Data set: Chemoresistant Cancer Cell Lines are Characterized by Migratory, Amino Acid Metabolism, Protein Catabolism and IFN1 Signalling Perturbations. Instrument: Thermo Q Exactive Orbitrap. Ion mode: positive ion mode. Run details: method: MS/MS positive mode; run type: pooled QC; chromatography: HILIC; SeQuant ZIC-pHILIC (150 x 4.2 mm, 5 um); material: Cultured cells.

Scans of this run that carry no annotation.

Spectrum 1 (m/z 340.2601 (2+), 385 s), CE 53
(82.0652 13%)
(83.0857 19%)
(100.1123 100%)
(110.0602 10%)
(111.0443 17%)
(128.0707 12%)
(163.6440 12%)
(182.1540 36%)
(209.1651 27%)
(210.1490 62%)
(213.1780 28%)
(227.1754 40%)
(276.7278 89%)
(277.2295 32%)
(326.2801 12%)
(331.2543 23%)
(331.7551 11%)
(340.2593 95%)
(343.3065 51%)
(344.3094 11%)
(452.3592 28%)
(453.3551 11%)

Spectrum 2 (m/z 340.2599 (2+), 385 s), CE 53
(55.0544 13%)
(82.0652 10%)
(83.0856 20%)
(100.1122 100%)
(110.0601 11%)
(111.0441 14%)
(128.0707 10%)
(163.6437 11%)
(182.1540 34%)
(209.1647 22%)
(210.1490 54%)
(213.1779 28%)
(227.1751 30%)
(276.7276 75%)
(277.2292 27%)
(326.2799 11%)
(331.2542 17%)
(331.7558 11%)
(340.2592 84%)
(343.3064 47%)
(452.3596 23%)
(453.3571 11%)

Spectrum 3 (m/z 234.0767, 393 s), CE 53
(62.9292 75%)
(85.0285 4%)
(86.0318 2%)
(151.8615 3%)
(169.8719 7%)
(187.8829 83%)
(192.8876 6%)
(197.8787 3%)
(210.8988 100%)
(211.9022 4%)

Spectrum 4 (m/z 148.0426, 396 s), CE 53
(64.9274 100%)
(105.9538 11%)
(123.9644 98%)
(124.9680 3%)

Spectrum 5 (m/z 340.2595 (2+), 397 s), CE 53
(55.0544 19%)
(82.0653 10%)
(83.0856 20%)
(100.1122 100%)
(110.0600 11%)
(111.0443 14%)
(128.0706 8%)
(163.6439 15%)
(182.1541 33%)
(209.1647 25%)
(210.1490 53%)
(213.1781 25%)
(227.1754 36%)
(276.7278 72%)
(277.2292 26%)
(326.2798 12%)
(331.2538 18%)
(340.2594 90%)
(343.3066 41%)
(344.3101 12%)
(452.3594 26%)
(453.3549 9%)

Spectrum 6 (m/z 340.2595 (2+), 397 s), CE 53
(55.0544 13%)
(82.0652 14%)
(83.0856 23%)
(100.1122 100%)
(110.0602 11%)
(111.0442 14%)
(128.0708 13%)
(163.6437 9%)
(182.1540 33%)
(209.1649 25%)
(210.1489 58%)
(213.1779 26%)
(227.1752 34%)
(276.7277 78%)
(277.2290 31%)
(326.2796 11%)
(331.2540 19%)
(331.7559 11%)
(340.2593 89%)
(343.3065 44%)
(344.3098 13%)
(452.3600 26%)

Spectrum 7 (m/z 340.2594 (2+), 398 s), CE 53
(55.0545 10%)
(82.0651 9%)
(83.0856 22%)
(100.1122 100%)
(111.0442 14%)
(128.0706 11%)
(163.6437 12%)
(182.1539 32%)
(209.1648 24%)
(210.1489 54%)
(213.1778 27%)
(227.1752 34%)
(276.7277 76%)
(277.2293 28%)
(326.2795 9%)
(331.2540 17%)
(331.7556 10%)
(340.2592 73%)
(343.3065 44%)
(344.3094 12%)
(452.3589 24%)
(453.3562 10%)

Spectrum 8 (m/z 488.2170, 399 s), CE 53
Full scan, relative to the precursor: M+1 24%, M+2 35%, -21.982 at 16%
(62.9291 10%)
(64.9273 11%)
(89.0597 7%)
(92.0602 5%)
(147.0793 4%)
(155.0851 4%)
(212.9957 11%)
(225.1246 6%)
(225.1463 100%)
(226.1495 10%)
(227.0107 39%)
(255.0428 7%)
(287.0683 20%)
(328.0942 21%)
(352.3445 5%)
(391.3419 5%)
(447.1361 10%)
(488.2168 17%)

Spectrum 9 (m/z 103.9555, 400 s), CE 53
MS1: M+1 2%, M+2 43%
(60.0810 2%)
(62.9292 100%)

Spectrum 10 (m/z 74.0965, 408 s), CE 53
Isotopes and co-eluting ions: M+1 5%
(56.0497 1%)
(58.0653 1%)
(74.0965 100%)

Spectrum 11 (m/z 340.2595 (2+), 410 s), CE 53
(55.0545 19%)
(82.0653 11%)
(83.0856 21%)
(100.1122 100%)
(110.0602 11%)
(111.0443 15%)
(128.0706 9%)
(163.6436 11%)
(182.1541 29%)
(209.1650 22%)
(210.1490 53%)
(213.1781 27%)
(227.1755 32%)
(276.7278 85%)
(277.2292 32%)
(326.2799 10%)
(331.2536 19%)
(340.2594 94%)
(343.3065 44%)
(344.3094 11%)
(452.3592 30%)
(453.3562 10%)

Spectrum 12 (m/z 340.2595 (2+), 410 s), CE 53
(82.0651 10%)
(83.0856 19%)
(100.0758 9%)
(100.1122 100%)
(110.0601 10%)
(111.0442 14%)
(128.0706 11%)
(163.6437 11%)
(182.1540 32%)
(209.1649 25%)
(210.1490 57%)
(213.1779 29%)
(227.1753 32%)
(276.7278 69%)
(277.2294 27%)
(326.2802 12%)
(331.2541 20%)
(340.2593 79%)
(343.3066 45%)
(344.3104 9%)
(452.3596 24%)
(453.3539 11%)

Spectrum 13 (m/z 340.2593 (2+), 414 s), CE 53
(82.0652 10%)
(83.0856 21%)
(100.1122 100%)
(110.0603 12%)
(111.0442 15%)
(128.0708 11%)
(163.6438 10%)
(182.1540 30%)
(209.1651 24%)
(210.1490 58%)
(213.1780 27%)
(213.6792 12%)
(227.1754 39%)
(276.7278 83%)
(277.2292 34%)
(326.2803 11%)
(331.2542 23%)
(340.2594 83%)
(343.3064 45%)
(344.3099 12%)
(452.3595 29%)
(453.3562 11%)

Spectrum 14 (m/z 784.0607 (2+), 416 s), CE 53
(125.0000 10%)
(184.0735 100%)
(185.0773 4%)
(479.2456 3%)
(495.2410 4%)
(497.2542 14%)
(498.2578 4%)
(499.2543 5%)
(515.2659 64%)
(516.2696 24%)
(517.2648 23%)
(518.2650 4%)
(785.5847 3%)

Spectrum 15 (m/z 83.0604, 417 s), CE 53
(51.2913 7%)
(53.5972 8%)
(56.0495 15%)
(71.8615 8%)
(83.0605 100%)

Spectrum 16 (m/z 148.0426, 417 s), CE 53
(64.9274 100%)
(105.9538 12%)
(123.9644 97%)
(124.9681 2%)

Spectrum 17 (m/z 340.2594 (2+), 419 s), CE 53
(82.0652 11%)
(83.0855 19%)
(100.1122 100%)
(101.1155 12%)
(111.0442 15%)
(182.1540 29%)
(209.1648 21%)
(210.1489 53%)
(211.1521 14%)
(213.1780 21%)
(213.6798 11%)
(227.1752 34%)
(276.7276 61%)
(277.2292 53%)
(277.7307 12%)
(331.2538 12%)
(331.7557 15%)
(340.2593 48%)
(343.3063 40%)
(344.3090 16%)
(452.3596 20%)
(453.3601 16%)

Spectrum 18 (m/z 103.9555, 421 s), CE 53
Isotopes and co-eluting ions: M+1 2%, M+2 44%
(62.9292 100%)
(103.9561 2%)

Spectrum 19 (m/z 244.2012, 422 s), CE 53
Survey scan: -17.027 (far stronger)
(59.0678 18%)
(61.0646 4%)
(74.0867 6%)
(77.0913 100%)
(91.0543 4%)
(92.1104 88%)
(139.1192 6%)
(197.1925 5%)
(226.1791 5%)
(244.2012 19%)

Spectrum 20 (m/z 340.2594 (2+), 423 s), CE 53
(55.0545 20%)
(82.0652 11%)
(83.0856 19%)
(100.1122 100%)
(110.0601 9%)
(111.0441 12%)
(128.0703 10%)
(163.6439 10%)
(182.1540 28%)
(209.1647 24%)
(210.1489 58%)
(213.1778 24%)
(227.1752 37%)
(276.7278 84%)
(277.2295 33%)
(326.2799 13%)
(331.2538 20%)
(331.7556 8%)
(340.2594 87%)
(343.3065 42%)
(452.3594 24%)
(453.3548 9%)

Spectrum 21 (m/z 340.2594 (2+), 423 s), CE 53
(82.0652 9%)
(83.0856 21%)
(100.1122 96%)
(110.0601 11%)
(111.0442 16%)
(128.0705 11%)
(163.6440 11%)
(182.1540 32%)
(209.1647 24%)
(210.1490 60%)
(213.1780 26%)
(227.1752 41%)
(276.7277 98%)
(277.2293 34%)
(326.2800 13%)
(331.2539 20%)
(331.7554 12%)
(340.2592 100%)
(343.3064 47%)
(344.3095 10%)
(452.3595 28%)
(453.3559 13%)

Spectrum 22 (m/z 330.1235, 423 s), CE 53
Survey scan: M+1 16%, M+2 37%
(62.9292 18%)
(64.9274 52%)
(80.0495 5%)
(81.0699 3%)
(91.0544 3%)
(98.9844 8%)
(100.1121 3%)
(133.9663 4%)
(191.8792 30%)
(214.8951 18%)
(237.9107 5%)
(264.7995 4%)
(271.0864 23%)
(272.0894 3%)
(282.8099 38%)
(287.8143 5%)
(289.0968 100%)
(290.1001 14%)
(305.8258 58%)
(306.8277 5%)
(312.1130 15%)
(330.1234 83%)

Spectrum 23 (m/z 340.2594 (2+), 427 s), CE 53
(55.0545 15%)
(82.0652 11%)
(83.0856 26%)
(100.1122 100%)
(110.0602 11%)
(111.0442 14%)
(128.0707 12%)
(163.6438 13%)
(182.1540 35%)
(209.1648 24%)
(210.1491 63%)
(211.1525 11%)
(213.1780 31%)
(227.1753 39%)
(276.7278 95%)
(277.2292 44%)
(326.2798 12%)
(331.2542 21%)
(340.2593 87%)
(343.3065 49%)
(344.3097 13%)
(452.3594 26%)

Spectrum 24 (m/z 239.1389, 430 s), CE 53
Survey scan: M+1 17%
(64.9274 88%)
(81.0448 3%)
(91.0543 3%)
(123.9644 3%)
(155.8575 2%)
(173.8685 7%)
(191.8793 76%)
(193.1335 3%)
(194.0816 3%)
(196.8841 7%)
(201.8752 2%)
(214.8952 100%)
(215.8985 4%)
(239.1391 3%)

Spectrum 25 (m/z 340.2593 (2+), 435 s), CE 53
(55.0545 18%)
(82.0652 10%)
(83.0857 20%)
(100.1123 100%)
(110.0602 11%)
(111.0443 14%)
(128.0706 11%)
(163.6438 12%)
(182.1540 29%)
(209.1650 23%)
(210.1490 56%)
(213.1781 27%)
(227.1754 34%)
(276.7278 76%)
(277.2298 22%)
(326.2810 12%)
(331.2542 21%)
(340.2595 77%)
(343.3063 45%)
(344.3092 10%)
(452.3593 25%)
(453.3546 9%)

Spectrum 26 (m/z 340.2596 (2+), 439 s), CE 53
(55.0545 20%)
(82.0653 10%)
(83.0856 21%)
(100.1122 100%)
(111.0440 14%)
(128.0708 12%)
(163.6438 12%)
(182.1540 32%)
(209.1648 25%)
(210.1491 56%)
(211.1521 9%)
(213.1779 25%)
(227.1753 34%)
(276.7278 76%)
(277.2296 32%)
(326.2806 12%)
(331.2541 21%)
(340.2594 85%)
(343.3067 42%)
(344.3116 11%)
(452.3592 26%)
(453.3552 10%)

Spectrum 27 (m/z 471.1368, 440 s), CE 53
(55.0544 2%)
(82.0651 2%)
(83.0856 3%)
(91.0543 3%)
(100.1122 29%)
(111.0441 3%)
(128.0708 2%)
(160.0426 3%)
(182.1538 4%)
(209.1648 22%)
(210.1491 23%)
(210.1684 3%)
(211.1523 3%)
(226.1913 6%)
(295.0743 4%)
(326.2802 5%)
(336.2270 5%)
(435.3328 11%)
(436.3363 3%)
(453.3434 100%)
(454.3466 35%)
(455.3491 5%)

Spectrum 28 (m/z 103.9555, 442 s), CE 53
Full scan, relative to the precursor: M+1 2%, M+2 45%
(62.9292 100%)
(86.0601 3%)
(103.9561 3%)

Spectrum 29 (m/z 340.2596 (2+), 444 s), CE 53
(55.0545 12%)
(82.0652 14%)
(83.0856 18%)
(100.1123 100%)
(110.0604 9%)
(111.0443 16%)
(128.0707 10%)
(163.6440 11%)
(182.1541 29%)
(209.1650 24%)
(210.1490 52%)
(213.1781 26%)
(213.6799 11%)
(227.1755 30%)
(276.7278 69%)
(277.2295 30%)
(326.2803 9%)
(331.2543 17%)
(340.2595 63%)
(343.3067 44%)
(344.3096 10%)
(452.3595 23%)

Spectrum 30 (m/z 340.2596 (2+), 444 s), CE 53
(82.0652 11%)
(83.0856 21%)
(100.1122 100%)
(101.1155 13%)
(111.0443 16%)
(128.0707 12%)
(182.1539 29%)
(209.1649 23%)
(210.1491 51%)
(211.1521 13%)
(213.1781 18%)
(213.6797 14%)
(227.1752 31%)
(276.7277 52%)
(277.2292 43%)
(331.2540 12%)
(331.7552 16%)
(340.2595 42%)
(343.3064 41%)
(344.3096 18%)
(452.3596 18%)
(453.3610 15%)

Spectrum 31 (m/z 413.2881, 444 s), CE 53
(62.9292 74%)
(64.9274 19%)
(169.8716 4%)
(187.8829 43%)
(189.8810 33%)
(210.8988 14%)
(212.8969 11%)
(276.8153 34%)
(278.8134 55%)
(299.8313 20%)
(301.8296 36%)
(322.8472 6%)
(324.8451 10%)
(331.7276 3%)
(349.7342 5%)
(365.7477 11%)
(367.7458 58%)
(372.7509 7%)
(388.7636 17%)
(390.7619 100%)
(391.7644 5%)
(411.7794 8%)

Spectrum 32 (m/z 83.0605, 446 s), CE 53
(50.6056 3%)
(56.0496 13%)
(59.4543 4%)
(69.3653 4%)
(83.0605 100%)

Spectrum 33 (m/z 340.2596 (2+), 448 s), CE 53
(55.0545 14%)
(82.0652 10%)
(83.0857 18%)
(100.1123 100%)
(110.0603 8%)
(111.0443 12%)
(128.0708 11%)
(163.6438 11%)
(182.1540 29%)
(209.1649 20%)
(210.1491 53%)
(213.1781 26%)
(213.6798 7%)
(227.1753 35%)
(276.7279 78%)
(277.2293 23%)
(326.2805 13%)
(331.2537 20%)
(340.2595 80%)
(343.3065 43%)
(452.3593 24%)
(453.3547 12%)

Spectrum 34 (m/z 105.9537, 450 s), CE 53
(62.9293 3%)
(64.9274 100%)
(70.0652 15%)
(88.0758 19%)
(105.9537 2%)

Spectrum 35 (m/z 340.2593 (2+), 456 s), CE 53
(82.0652 12%)
(83.0856 21%)
(100.1122 100%)
(110.0602 10%)
(111.0441 18%)
(128.0705 11%)
(163.6436 14%)
(182.1540 33%)
(209.1649 25%)
(210.1489 57%)
(213.1779 28%)
(213.6795 10%)
(227.1752 34%)
(276.7277 75%)
(277.2292 29%)
(326.2799 15%)
(331.2541 17%)
(340.2593 62%)
(343.3065 46%)
(344.3097 10%)
(452.3595 25%)
(453.3542 9%)

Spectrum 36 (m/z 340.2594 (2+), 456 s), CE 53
(55.0544 11%)
(82.0652 11%)
(83.0856 21%)
(100.1122 100%)
(111.0441 15%)
(128.0706 14%)
(163.6437 14%)
(182.1539 31%)
(209.1648 23%)
(210.1489 57%)
(213.1780 25%)
(227.1751 32%)
(276.7276 71%)
(277.2291 30%)
(326.2803 11%)
(331.2538 17%)
(331.7548 11%)
(340.2593 64%)
(343.3064 42%)
(344.3093 10%)
(452.3595 26%)
(453.3581 9%)

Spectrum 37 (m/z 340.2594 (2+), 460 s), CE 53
(55.0544 17%)
(82.0652 10%)
(83.0856 21%)
(100.1122 100%)
(110.0602 10%)
(111.0442 16%)
(128.0707 11%)
(163.6437 12%)
(182.1540 29%)
(209.1647 23%)
(210.1489 65%)
(213.1779 29%)
(227.1753 38%)
(276.7277 81%)
(277.2291 28%)
(326.2805 11%)
(331.2539 21%)
(331.7553 9%)
(340.2594 86%)
(343.3063 46%)
(452.3602 27%)
(453.3491 10%)

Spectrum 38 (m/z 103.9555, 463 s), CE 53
(62.9292 100%)
(103.9558 2%)

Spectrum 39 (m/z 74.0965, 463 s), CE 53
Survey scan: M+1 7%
(57.0700 1%)
(74.0965 100%)

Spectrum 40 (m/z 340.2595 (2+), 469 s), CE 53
(55.0545 18%)
(82.0652 12%)
(83.0856 20%)
(100.1122 100%)
(111.0443 13%)
(128.0707 12%)
(182.1541 29%)
(209.1649 23%)
(210.1489 62%)
(213.1779 27%)
(213.6797 12%)
(227.1751 36%)
(276.7277 92%)
(277.2292 37%)
(326.2798 12%)
(331.2542 21%)
(331.7557 10%)
(340.2592 82%)
(343.3065 47%)
(344.3091 12%)
(452.3595 28%)
(453.3531 11%)

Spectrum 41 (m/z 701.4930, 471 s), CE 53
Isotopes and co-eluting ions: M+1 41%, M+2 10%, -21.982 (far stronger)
(55.0234 1%)
(55.0545 1%)
(60.0811 1%)
(71.0730 3%)
(77.9396 3%)
(77.9444 5%)
(78.0556 3%)
(86.0963 6%)
(98.9843 5%)
(125.0000 3%)
(183.2114 1%)
(184.0733 25%)
(398.7866 1%)
(501.3705 1%)
(701.4927 100%)

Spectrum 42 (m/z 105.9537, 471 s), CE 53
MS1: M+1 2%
(62.9293 4%)
(64.9274 100%)
(70.0652 14%)
(88.0758 15%)
(105.9542 2%)

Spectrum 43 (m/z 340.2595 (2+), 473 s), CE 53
(55.0545 14%)
(82.0652 13%)
(83.0856 17%)
(100.1122 100%)
(110.0601 10%)
(111.0442 14%)
(128.0706 11%)
(163.6436 12%)
(182.1541 34%)
(209.1648 25%)
(210.1490 56%)
(213.1781 29%)
(227.1753 38%)
(276.7278 94%)
(277.2293 34%)
(326.2809 14%)
(331.2541 24%)
(340.2595 92%)
(343.3064 52%)
(344.3096 11%)
(452.3601 22%)
(453.3536 10%)

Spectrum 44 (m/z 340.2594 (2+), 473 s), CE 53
(82.0652 10%)
(83.0856 19%)
(100.1122 100%)
(110.0602 10%)
(111.0442 12%)
(128.0707 11%)
(182.1540 32%)
(209.1649 23%)
(210.1490 61%)
(211.1525 10%)
(213.1780 24%)
(227.1754 39%)
(276.7277 87%)
(277.2294 36%)
(326.2806 9%)
(331.2543 20%)
(331.7555 11%)
(340.2594 68%)
(343.3066 48%)
(344.3095 12%)
(452.3599 29%)
(453.3558 12%)

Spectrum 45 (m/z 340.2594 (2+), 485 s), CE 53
(55.0545 18%)
(82.0653 13%)
(83.0857 21%)
(100.1122 100%)
(110.0602 9%)
(111.0443 13%)
(128.0709 12%)
(163.6439 10%)
(182.1541 30%)
(209.1650 22%)
(210.1489 63%)
(213.1779 25%)
(227.1753 34%)
(276.7278 88%)
(277.2292 28%)
(326.2804 13%)
(331.2544 20%)
(340.2593 94%)
(343.3064 43%)
(344.3092 9%)
(452.3592 26%)
(453.3562 11%)

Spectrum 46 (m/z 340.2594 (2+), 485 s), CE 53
(55.0544 13%)
(82.0652 12%)
(83.0856 19%)
(100.1122 100%)
(110.0602 10%)
(111.0442 15%)
(128.0707 11%)
(163.6438 11%)
(182.1540 33%)
(209.1650 24%)
(210.1489 61%)
(213.1779 25%)
(227.1752 37%)
(276.7277 80%)
(277.2292 29%)
(326.2803 11%)
(331.2535 17%)
(340.2594 79%)
(343.3065 47%)
(344.3100 11%)
(452.3593 25%)
(453.3553 10%)

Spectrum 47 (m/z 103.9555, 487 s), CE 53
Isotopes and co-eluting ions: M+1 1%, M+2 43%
(62.9292 100%)
(86.0602 2%)

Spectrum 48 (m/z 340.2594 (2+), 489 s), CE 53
(55.0544 10%)
(82.0652 11%)
(83.0855 22%)
(100.1122 100%)
(110.0599 11%)
(111.0442 15%)
(182.1538 34%)
(209.1646 22%)
(210.1489 51%)
(213.1779 25%)
(213.6797 10%)
(227.1753 33%)
(276.7276 68%)
(277.2291 31%)
(326.2806 10%)
(331.2536 17%)
(331.7559 10%)
(340.2592 69%)
(343.3063 43%)
(344.3102 9%)
(452.3592 25%)
(453.3584 11%)

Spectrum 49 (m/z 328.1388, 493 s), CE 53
(62.9292 30%)
(64.9274 83%)
(98.9844 6%)
(120.0810 3%)
(171.8700 4%)
(173.8685 3%)
(189.8811 39%)
(191.8793 32%)
(212.8970 18%)
(214.8952 12%)
(235.9133 3%)
(237.9110 4%)
(244.7885 2%)
(262.8011 6%)
(280.8117 77%)
(281.8142 4%)
(282.8100 19%)
(285.8161 7%)
(303.8277 100%)
(304.8304 7%)
(305.8259 26%)
(310.1282 6%)

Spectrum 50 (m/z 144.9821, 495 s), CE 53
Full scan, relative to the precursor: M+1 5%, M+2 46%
(62.9292 93%)
(86.0601 3%)
(103.9557 12%)
(121.9663 100%)
(122.9699 2%)
(144.9822 54%)

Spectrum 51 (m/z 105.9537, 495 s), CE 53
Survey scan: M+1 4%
(62.9293 4%)
(64.9274 100%)
(70.0652 13%)
(88.0758 17%)
(105.9539 2%)

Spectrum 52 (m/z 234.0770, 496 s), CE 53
(62.9292 75%)
(151.8615 3%)
(169.8718 7%)
(187.8829 81%)
(192.8876 6%)
(197.8786 2%)
(210.8988 100%)
(211.9022 4%)
(212.8970 3%)

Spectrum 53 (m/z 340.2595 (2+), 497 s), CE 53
(82.0652 12%)
(83.0856 18%)
(100.1122 100%)
(101.1155 11%)
(111.0441 15%)
(128.0706 13%)
(182.1539 30%)
(209.1648 21%)
(210.1490 49%)
(211.1523 13%)
(213.1779 24%)
(213.6796 13%)
(227.1751 29%)
(276.7278 53%)
(277.2292 49%)
(326.2798 11%)
(331.7551 14%)
(340.2592 45%)
(343.3063 40%)
(344.3098 15%)
(452.3596 19%)
(453.3599 14%)

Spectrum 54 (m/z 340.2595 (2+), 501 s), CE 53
(55.0545 18%)
(82.0651 10%)
(83.0856 20%)
(100.1122 100%)
(110.0601 10%)
(111.0441 14%)
(128.0708 13%)
(163.6439 12%)
(182.1538 31%)
(209.1647 21%)
(210.1489 53%)
(213.1780 26%)
(227.1751 39%)
(276.7277 79%)
(277.2293 28%)
(326.2807 11%)
(331.2536 20%)
(331.7553 10%)
(340.2592 78%)
(343.3063 42%)
(452.3592 25%)
(453.3542 10%)

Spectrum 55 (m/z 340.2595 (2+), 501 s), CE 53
(55.0545 14%)
(82.0652 12%)
(83.0856 20%)
(100.1122 100%)
(110.0603 11%)
(111.0442 14%)
(128.0706 12%)
(163.6437 12%)
(182.1541 30%)
(209.1649 23%)
(210.1490 52%)
(213.1781 28%)
(227.1751 36%)
(276.7278 76%)
(277.2293 34%)
(326.2804 12%)
(331.2539 23%)
(340.2594 80%)
(343.3064 47%)
(344.3097 11%)
(452.3594 25%)
(453.3552 10%)

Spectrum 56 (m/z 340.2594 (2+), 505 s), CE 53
(55.0545 14%)
(82.0652 10%)
(83.0856 15%)
(100.1123 100%)
(110.0603 9%)
(111.0442 13%)
(128.0707 10%)
(163.6436 11%)
(182.1541 30%)
(209.1650 21%)
(210.1490 52%)
(213.1783 22%)
(227.1750 30%)
(276.7279 69%)
(277.2292 31%)
(326.2802 10%)
(331.2541 19%)
(340.2594 65%)
(343.3067 39%)
(344.3084 9%)
(452.3595 21%)
(453.3562 9%)

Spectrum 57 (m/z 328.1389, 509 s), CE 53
(62.9292 26%)
(64.9274 70%)
(98.9843 6%)
(120.0810 3%)
(171.8704 3%)
(189.8811 35%)
(191.8793 29%)
(212.8971 16%)
(214.8951 14%)
(235.9130 4%)
(237.9109 4%)
(262.8006 5%)
(264.1228 3%)
(280.8118 78%)
(281.8131 4%)
(282.8099 20%)
(285.8163 7%)
(292.1175 3%)
(303.8278 100%)
(304.8300 8%)
(305.8260 27%)
(310.1287 9%)

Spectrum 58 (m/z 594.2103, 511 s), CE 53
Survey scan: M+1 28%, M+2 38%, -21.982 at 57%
(62.9292 25%)
(64.9274 21%)
(92.0569 17%)
(187.8824 12%)
(189.8809 20%)
(191.8798 6%)
(210.8990 11%)
(212.8969 24%)
(233.9148 12%)
(235.9130 21%)
(242.0999 39%)
(244.0979 16%)
(253.1310 88%)
(254.1340 13%)
(278.8134 12%)
(301.8292 14%)
(324.8458 8%)
(331.1085 100%)
(332.1114 14%)
(375.0983 98%)
(376.1007 13%)
(570.6255 8%)

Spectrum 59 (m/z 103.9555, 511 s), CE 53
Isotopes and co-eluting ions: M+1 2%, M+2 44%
(62.9292 100%)
(86.0603 2%)

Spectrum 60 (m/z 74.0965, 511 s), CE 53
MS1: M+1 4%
(57.0701 1%)
(74.0965 100%)

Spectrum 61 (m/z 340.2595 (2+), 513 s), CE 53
(55.0544 11%)
(82.0652 11%)
(83.0856 21%)
(100.1122 100%)
(110.0601 10%)
(111.0441 15%)
(128.0706 9%)
(163.6436 11%)
(182.1539 32%)
(209.1649 24%)
(210.1489 52%)
(213.1780 27%)
(227.1752 32%)
(276.7277 77%)
(277.2295 27%)
(326.2801 12%)
(331.2539 24%)
(340.2593 71%)
(343.3067 44%)
(344.3086 8%)
(452.3589 24%)
(453.3552 10%)

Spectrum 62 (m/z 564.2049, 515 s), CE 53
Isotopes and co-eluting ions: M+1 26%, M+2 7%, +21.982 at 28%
(58.0653 7%)
(72.0808 3%)
(90.0915 2%)
(212.0952 100%)
(213.0982 7%)

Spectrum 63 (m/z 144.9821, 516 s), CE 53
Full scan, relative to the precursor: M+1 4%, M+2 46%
(62.9292 98%)
(86.0601 3%)
(103.9557 12%)
(121.9663 100%)
(122.9700 2%)
(144.9823 53%)
